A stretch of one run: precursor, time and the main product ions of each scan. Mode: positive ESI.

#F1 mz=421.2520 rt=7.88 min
Ion m/z,I(rel)
146.9822,30
203.0421,13
221.0523,14
321.1438,100
322.1468,13
341.1733,3

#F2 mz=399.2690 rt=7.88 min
Ion m/z,I(rel)
55.0527,2
57.0696,3
83.0856,17
98.9853,4
101.0960,22
102.0994,1
125.0015,4
129.0552,1
143.0116,15
144.0676,2
184.0757,1
187.0426,1
199.0738,100
200.0768,9
201.0778,3
225.0881,3
243.0979,3
244.1055,2
283.2620,7
296.2955,14
297.3022,4
299.1620,57
300.1651,9
301.1728,2
311.3093,1
357.1474,16
358.1496,10
359.1477,4

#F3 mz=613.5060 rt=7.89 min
Ion m/z,I(rel)
95.0857,11
109.1013,10
121.1012,8
123.1172,6
135.1186,7
147.1163,8
159.1175,7
161.1337,10
241.1891,11
243.2089,7
259.2031,30
261.2216,38
262.2251,6
287.2368,6
333.2397,26
334.2436,8
335.2570,100
336.2616,25
337.2738,48
338.2760,10
489.3623,9
517.3773,8
521.4336,26
522.4328,9
539.4444,19
543.4033,8
595.4693,95
596.4753,43

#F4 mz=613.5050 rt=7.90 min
Ion m/z,I(rel)
109.1009,13
123.1167,9
135.1166,8
147.1167,8
161.1341,10
163.1457,9
187.1495,9
227.1727,11
241.1891,15
247.2040,8
259.2028,27
261.2221,49
262.2258,10
263.2340,8
333.2425,31
335.2582,100
336.2630,19
337.2744,51
338.2772,12
503.3735,16
515.3726,8
521.4421,17
522.4377,9
539.4459,20
543.4022,14
595.4721,77
596.4768,44
597.4662,9

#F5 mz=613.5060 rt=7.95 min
Ion m/z,I(rel)
123.1179,8
133.1032,8
147.1162,12
149.1330,7
159.1173,9
241.1956,9
243.2160,9
259.2059,29
261.2214,38
262.2288,8
279.2283,7
317.2505,8
323.2579,8
333.2428,35
335.2590,100
336.2626,21
337.2710,41
338.2692,7
489.3589,10
503.3682,10
517.3909,8
521.4371,17
529.3919,7
539.4457,19
543.4048,9
557.4245,7
595.4724,85
596.4767,47

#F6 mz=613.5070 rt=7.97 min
Ion m/z,I(rel)
95.0866,12
109.1010,14
121.1013,10
123.1173,8
149.1342,8
161.1319,14
173.1323,8
241.1931,13
243.2115,8
259.2049,33
261.2213,45
279.2318,9
333.2423,38
335.2583,82
336.2600,21
337.2719,56
338.2756,13
489.3620,10
503.3838,11
521.4322,25
522.4316,11
529.3884,9
531.4091,10
539.4442,11
543.4029,14
595.4731,100
596.4755,43
597.4761,13

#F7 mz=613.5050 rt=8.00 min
Ion m/z,I(rel)
81.0681,8
95.0861,10
109.1010,10
147.1163,9
149.1336,8
161.1319,10
241.1920,15
243.2094,9
259.2041,29
261.2213,38
333.2417,31
334.2470,9
335.2583,100
336.2583,13
336.2732,10
337.2727,57
338.2768,14
489.3589,12
491.3684,9
503.3654,11
521.4357,23
529.3907,9
531.4066,9
539.4440,13
543.4034,10
595.4703,94
596.4754,45
597.4780,12

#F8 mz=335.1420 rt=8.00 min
Ion m/z,I(rel)
67.0547,34
79.0565,15
81.0703,84
83.0865,34
91.0530,22
93.0709,67
95.0860,100
96.0880,13
105.0690,20
107.0863,26
109.1009,77
119.0857,38
121.1020,37
123.1170,23
133.1003,18
135.1188,46
145.1023,18
147.1158,13
149.1330,43
159.1179,11
161.1332,26
163.1509,11
177.1196,12
250.1972,12
261.2200,76
262.2313,20
263.2325,12
319.2253,16

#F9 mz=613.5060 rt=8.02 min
Ion m/z,I(rel)
95.0855,12
109.1010,8
123.1158,9
147.1167,10
149.1310,8
241.1919,8
243.2083,13
259.2061,39
260.2072,9
261.2206,42
262.2247,11
263.2390,9
317.2467,10
333.2440,37
334.2451,10
335.2574,100
336.2620,22
337.2739,44
338.2747,11
503.3755,11
517.3878,10
521.4340,27
522.4386,15
539.4475,18
543.4069,15
595.4708,97
596.4750,41
597.4763,12

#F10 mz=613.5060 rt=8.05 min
Ion m/z,I(rel)
121.1018,7
123.1172,8
145.1007,7
147.1195,14
149.1331,12
161.1309,10
241.1830,7
241.1981,8
243.2139,8
259.2056,30
261.2215,42
262.2265,7
317.2445,10
333.2412,27
335.2583,94
336.2612,27
337.2732,50
338.2777,10
503.3694,19
517.3911,7
521.4364,32
522.4401,9
529.3821,7
539.4478,15
543.4013,6
595.4724,100
596.4750,36
597.4744,10

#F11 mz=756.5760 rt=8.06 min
Ion m/z,I(rel)
184.0737,100
185.0779,5
335.2610,1
585.4556,2
717.3903,1
718.3832,1

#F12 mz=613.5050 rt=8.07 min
Ion m/z,I(rel)
81.0698,8
95.0857,7
109.1033,11
123.1166,8
135.1161,7
147.1195,11
161.1354,11
175.1472,9
241.1922,10
243.2090,10
259.2062,34
261.2215,45
262.2271,10
317.2489,9
333.2419,26
334.2457,11
335.2588,97
336.2601,13
337.2723,55
338.2812,12
489.3521,11
503.3763,10
521.4366,24
522.4334,8
539.4456,22
543.4022,10
595.4725,100
596.4761,39

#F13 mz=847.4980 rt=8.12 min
Ion m/z,I(rel)
184.0726,100

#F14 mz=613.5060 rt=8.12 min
Ion m/z,I(rel)
109.1015,12
121.0993,10
123.1186,9
135.1161,8
147.1173,13
161.1337,11
187.1470,8
241.1813,8
259.2061,31
260.2093,8
261.2206,48
262.2229,10
333.2429,30
335.2586,100
336.2617,23
337.2730,50
338.2803,10
489.3581,8
503.3720,9
503.4251,8
521.4395,18
522.4294,10
531.4016,8
539.4510,14
540.4592,8
543.4022,9
595.4722,83
596.4732,33

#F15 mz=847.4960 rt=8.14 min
Ion m/z,I(rel)
184.0737,100
845.5005,30

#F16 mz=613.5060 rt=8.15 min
Ion m/z,I(rel)
95.0864,10
109.1036,12
121.1027,9
123.1173,8
133.1029,11
135.1173,12
147.1183,8
259.2056,31
261.2205,40
262.2242,10
333.2399,23
333.2559,17
334.2440,8
335.2585,98
336.2604,21
337.2728,46
338.2762,12
491.3738,11
503.3731,10
503.4235,12
517.3840,8
521.4367,25
522.4405,8
539.4469,19
543.4016,12
595.4711,100
596.4771,34
597.4792,10

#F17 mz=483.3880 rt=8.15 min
Ion m/z,I(rel)
71.0836,7
81.0719,11
83.0864,11
85.1014,19
95.0892,6
97.1009,24
105.0733,8
109.1020,11
125.0975,55
153.0953,6
155.0124,17
171.1017,100
172.1031,15
184.0750,9
227.1296,40
237.2226,8
239.2398,27
311.2570,62
311.2828,6
312.2588,13
313.2757,36
314.2781,6
367.2706,5
441.2924,34
442.2919,9
442.3178,8
447.2464,18
448.2549,14

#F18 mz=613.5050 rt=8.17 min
Ion m/z,I(rel)
109.1012,7
123.1154,10
133.1048,8
135.1187,13
137.1348,6
149.1320,9
161.1331,9
215.1767,6
241.1910,7
243.2081,12
259.2040,25
260.2127,10
261.2224,36
333.2437,33
335.2589,100
336.2619,18
337.2743,45
338.2787,7
489.3603,8
503.3742,10
521.4359,18
522.4436,6
529.3931,11
539.4476,15
543.4037,7
595.4717,81
596.4709,29
597.4749,8

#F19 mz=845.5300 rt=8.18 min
Ion m/z,I(rel)
184.0744,100
587.4653,9
812.5390,11
828.5308,28
829.5391,16
830.5481,10

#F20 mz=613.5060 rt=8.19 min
Ion m/z,I(rel)
81.0701,8
109.1005,12
123.1191,11
149.1334,9
159.1136,8
161.1339,9
241.1838,9
241.2001,8
259.2056,43
260.2104,8
261.2197,51
262.2273,12
333.2425,32
334.2453,11
335.2574,95
336.2625,25
337.2731,55
338.2763,11
489.3576,16
503.3697,12
517.3871,8
521.4363,27
531.4097,10
539.4427,24
543.4003,10
595.4734,100
596.4753,39
597.4838,12

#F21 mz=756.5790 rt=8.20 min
Ion m/z,I(rel)
133.0864,1
184.0742,100
185.0720,3
185.0824,3
186.0782,1
335.2668,1

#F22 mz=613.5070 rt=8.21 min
Ion m/z,I(rel)
95.0860,11
109.1007,10
123.1159,10
147.1171,8
161.1336,8
173.1331,9
241.1843,9
241.1985,10
255.2000,8
259.2067,34
261.2209,44
317.2446,8
333.2426,35
335.2577,100
336.2609,20
337.2733,41
338.2795,11
503.3661,8
521.4362,25
522.4352,11
529.3839,10
531.4114,9
539.4457,16
540.4403,8
543.4039,10
595.4702,97
596.4797,39
597.4776,10

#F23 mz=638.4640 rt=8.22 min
Ion m/z,I(rel)
111.1196,1
133.0845,2
184.0731,100
185.0763,6
186.0781,3
189.0971,1
313.2715,3
562.9309,2
601.2639,5
621.4022,2
623.4189,2
623.4404,2
623.5109,3

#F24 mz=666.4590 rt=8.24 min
Ion m/z,I(rel)
184.0741,100
184.1125,2
185.0764,7

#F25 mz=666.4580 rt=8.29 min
Ion m/z,I(rel)
89.0596,1
133.0890,1
184.0742,100
184.1029,1
185.0776,6
525.3797,2

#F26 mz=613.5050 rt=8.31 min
Ion m/z,I(rel)
81.0727,8
95.0844,9
123.1175,10
133.0863,9
147.1161,8
159.1173,10
189.1646,10
241.1973,10
243.2150,8
259.2069,42
260.2108,11
261.2253,40
262.2213,16
317.2529,11
333.2416,25
335.2584,100
336.2561,26
337.2710,55
338.2698,15
489.3556,15
504.3721,9
521.4395,29
539.4224,9
539.4478,15
540.4482,13
595.4700,92
596.4665,34
597.4652,11

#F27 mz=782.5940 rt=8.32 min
Ion m/z,I(rel)
184.0738,100
185.0760,7
186.0784,1
623.4210,2

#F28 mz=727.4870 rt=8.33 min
Ion m/z,I(rel)
184.0761,74
467.3724,100

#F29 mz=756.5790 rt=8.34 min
Ion m/z,I(rel)
184.0741,100
185.0761,8

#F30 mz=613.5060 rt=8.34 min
Ion m/z,I(rel)
81.0683,8
89.0608,10
95.0852,12
109.1018,8
123.1182,8
133.0921,18
159.1178,11
173.1371,11
231.1644,11
241.1914,13
243.2102,12
259.2077,23
261.2209,30
333.2428,33
334.2451,9
335.2573,100
336.2645,24
337.2723,41
338.2813,9
489.3601,8
503.3731,10
521.4328,16
529.3831,10
539.4470,15
540.4439,9
595.4709,81
596.4710,24
597.4886,9

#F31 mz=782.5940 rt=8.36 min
Ion m/z,I(rel)
184.0739,100
185.0765,8
313.2725,2
623.4311,2
627.4507,1

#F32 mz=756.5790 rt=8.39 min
Ion m/z,I(rel)
184.0738,100
184.1097,1
185.0763,6
186.0805,1
719.3307,1

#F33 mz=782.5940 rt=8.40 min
Ion m/z,I(rel)
184.0738,100
185.0772,8
186.0785,1
605.4198,2
623.4283,3

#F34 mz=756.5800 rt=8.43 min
Ion m/z,I(rel)
184.0736,100
185.0781,7
719.3380,2

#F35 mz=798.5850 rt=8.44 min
Ion m/z,I(rel)
93.0689,1
184.0738,96
185.0762,9
301.1643,1
313.2751,3
539.3929,9
540.3983,3
619.4560,1
780.5519,100
781.5561,49
782.5588,18
783.5640,3

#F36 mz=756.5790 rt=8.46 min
Ion m/z,I(rel)
184.0741,100
185.0770,8
719.3381,3

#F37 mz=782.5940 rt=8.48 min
Ion m/z,I(rel)
184.0735,100
185.0764,6
186.0766,1
313.2724,2
623.4348,1

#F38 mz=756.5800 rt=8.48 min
Ion m/z,I(rel)
184.0741,100
185.0758,6
719.3280,2

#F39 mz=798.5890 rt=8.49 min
Ion m/z,I(rel)
133.0881,2
184.0744,100
185.0773,6
313.2751,2
539.4013,2
619.4562,1
621.4639,1
780.5522,100
781.4905,2
781.5568,53
782.5623,17
783.5648,3
784.5737,2

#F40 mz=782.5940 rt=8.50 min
Ion m/z,I(rel)
184.0738,100
185.0769,8
186.0766,1
313.2751,3

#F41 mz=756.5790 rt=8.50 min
Ion m/z,I(rel)
184.0737,100
185.0777,5
371.1583,2
496.3437,1
497.3831,1
719.3400,3

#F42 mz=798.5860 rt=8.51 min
Ion m/z,I(rel)
184.0737,88
185.0779,7
313.2743,2
521.3521,1
619.4552,2
637.4790,2
780.5526,100
780.6827,1
781.5575,50
782.5591,15
783.5477,1
783.5776,2
784.5059,1

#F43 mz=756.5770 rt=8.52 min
Ion m/z,I(rel)
184.0737,100
184.1052,1
185.0775,6
371.1646,2
719.3394,4

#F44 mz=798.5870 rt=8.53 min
Ion m/z,I(rel)
184.0737,96
185.0758,5
313.2748,1
619.4548,1
780.5517,100
781.5557,54
782.5598,15
783.5623,3

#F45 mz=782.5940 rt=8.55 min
Ion m/z,I(rel)
184.0739,100
185.0751,7
313.2737,3
603.4598,2
605.4658,1
621.4741,1

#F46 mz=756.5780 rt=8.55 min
Ion m/z,I(rel)
184.0738,100
185.0773,5
371.1602,1
719.3386,3

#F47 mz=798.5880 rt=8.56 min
Ion m/z,I(rel)
184.0743,87
185.0770,7
313.2708,2
780.5532,100
780.6492,2
781.5564,44
782.4971,1
782.5620,12
783.5504,2

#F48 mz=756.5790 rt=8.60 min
Ion m/z,I(rel)
177.1122,1
184.0739,100
185.0774,6
719.3361,2

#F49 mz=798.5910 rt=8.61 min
Ion m/z,I(rel)
184.0738,100
185.0762,5
313.2796,1
780.5538,95
781.5560,53
782.5582,12
783.5641,3

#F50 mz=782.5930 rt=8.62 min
Ion m/z,I(rel)
184.0743,100
185.0766,6
186.0781,1
313.2745,1

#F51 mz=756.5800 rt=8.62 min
Ion m/z,I(rel)
184.0735,100
185.0760,5
719.3339,2

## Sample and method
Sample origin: Camellia sinensis
Sample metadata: material: green tea
Title: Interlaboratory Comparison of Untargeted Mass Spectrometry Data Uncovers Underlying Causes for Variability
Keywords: natural products, green tea, comparison
